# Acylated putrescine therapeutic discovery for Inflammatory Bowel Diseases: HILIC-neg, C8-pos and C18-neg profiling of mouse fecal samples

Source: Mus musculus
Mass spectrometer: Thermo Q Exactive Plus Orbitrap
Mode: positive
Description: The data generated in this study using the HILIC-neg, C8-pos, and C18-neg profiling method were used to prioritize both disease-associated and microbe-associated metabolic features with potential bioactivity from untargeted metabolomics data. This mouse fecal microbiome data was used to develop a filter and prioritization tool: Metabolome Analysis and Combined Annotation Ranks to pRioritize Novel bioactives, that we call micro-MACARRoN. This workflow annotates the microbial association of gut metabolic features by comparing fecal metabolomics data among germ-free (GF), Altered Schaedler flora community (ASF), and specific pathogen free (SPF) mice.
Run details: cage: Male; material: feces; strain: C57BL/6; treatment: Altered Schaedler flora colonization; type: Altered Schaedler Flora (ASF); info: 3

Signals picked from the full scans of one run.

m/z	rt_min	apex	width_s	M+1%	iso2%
460.291	3.61	6.2e5	9	-	-
377.136	3.61	3.8e5	3	22	-
347.243	3.61	2.6e5	3	-	-
509.357	3.62	5.2e5	2	21	-
355.154	3.62	3.7e5	3	27	-
256.191	3.62	2.8e5	4	-	-
310.199	3.62	2.3e5	4	-	-
240.196	3.62	8.2e5	8	15	-
311.221	3.62	3.5e5	4	-	-
597.288	3.63	1.2e6	3	31	13
401.337	3.63	4.1e5	3	23	-
460.244	3.63	1.2e6	11	31	-
464.283	3.63	5.7e5	3	30	-
525.388	3.63	2.4e5	3	-	-
318.275	3.64	3.9e5	3	-	-
517.331	3.64	3.8e5	3	41	-
544.369	3.64	1.3e6	3	27	-
243.195	3.64	9.9e5	3	13	-
372.243	3.64	8.4e5	3	26	-
442.338	3.64	2.9e5	4	-	-
279.093	3.64	2.7e5	3	-	-
563.290	3.65	1.2e6	4	32	7
298.178	3.65	5.1e5	3	-	-
510.272	3.65	3.6e5	3	28	-
501.306	3.65	2.8e5	3	-	-
653.325	3.65	5.8e5	2	67	-
537.321	3.65	3.2e5	3	-	-
485.588	3.65	2.5e5	2	61	-
585.272	3.65	2.4e5	5	44	-
588.395	3.65	8.8e5	3	40	-
378.212	3.65	7.4e5	4	18	-
631.312	3.65	7.1e5	3	67	-
487.288	3.65	6.6e5	3	20	-
242.175	3.65	5.3e5	9	-	-
697.351	3.65	5.2e5	3	58	-
333.263	3.65	4.9e5	3	20	-
297.242	3.65	4.4e5	4	20	-
234.185	3.65	2.9e5	3	-	-
655.330	3.65	2.6e5	5	39	-
719.365	3.66	6.8e5	3	57	-
355.246	3.66	6.3e5	3	20	-
383.243	3.66	4.0e5	4	23	-
632.422	3.66	6.2e5	3	34	-
455.262	3.66	4.1e5	3	25	-
551.275	3.67	3.1e5	3	53	-
528.338	3.67	2.4e5	5	-	-
316.248	3.68	6.3e5	3	22	-
308.222	3.68	5.2e5	4	23	-
392.210	3.68	4.4e5	9	-	-
348.214	3.68	4.0e5	3	18	-
253.144	3.68	3.3e5	3	-	-
559.349	3.68	2.4e5	4	40	-
512.343	3.68	4.5e5	4	26	-
298.199	3.69	1.4e6	3	18	-
251.000	3.69	9.7e5	3	-	-
252.997	3.69	6.3e5	3	-	-
676.448	3.69	3.4e5	3	40	-
530.317	3.69	2.5e5	6	-	-
587.287	3.69	2.7e5	5	43	-
386.254	3.70	1.2e6	3	25	-
529.314	3.70	7.1e5	6	-	-
562.305	3.70	4.7e5	3	21	-
371.241	3.70	3.4e5	6	-	-
348.275	3.70	3.0e5	5	-	-
422.291	3.70	8.7e5	2	27	-
557.956	3.70	3.6e5	3	-	-
279.217	3.70	2.7e5	3	-	-
761.376	3.70	2.7e5	3	92	-
301.199	3.70	2.5e5	3	-	-
528.270	3.71	7.6e5	3	82	-
783.389	3.71	6.5e5	2	93	-
353.230	3.71	4.3e5	10	20	-
235.169	3.71	4.9e5	5	-	-
739.363	3.71	3.9e5	3	79	-
542.946	3.71	3.2e5	2	-	-
542.284	3.72	1.3e6	7	-	-
386.290	3.72	5.9e5	3	20	-
557.621	3.72	4.3e5	3	-	-
416.301	3.72	3.3e5	3	-	-
382.259	3.72	3.3e5	3	-	-
573.328	3.72	3.0e5	5	41	-
399.262	3.72	2.5e5	4	-	-
613.301	3.72	9.1e5	4	33	25
377.280	3.72	6.9e5	4	25	-
519.315	3.72	6.1e5	4	29	-
615.338	3.72	4.4e5	3	28	-
375.228	3.72	3.7e5	3	32	-
534.256	3.72	3.2e5	6	45	-
390.358	3.72	2.9e5	10	-	-
253.216	3.72	2.4e5	4	-	-
417.273	3.73	5.5e5	3	-	-
497.332	3.73	3.6e5	4	-	-
585.329	3.73	1.4e6	3	33	8
401.278	3.73	1.3e6	3	-	-
395.290	3.73	1.1e6	3	22	-
383.267	3.73	4.1e5	2	-	-
659.325	3.73	2.6e5	3	62	-
597.328	3.74	1.3e6	5	39	-
469.226	3.74	2.9e5	2	-	-
527.299	3.74	2.7e5	11	-	-
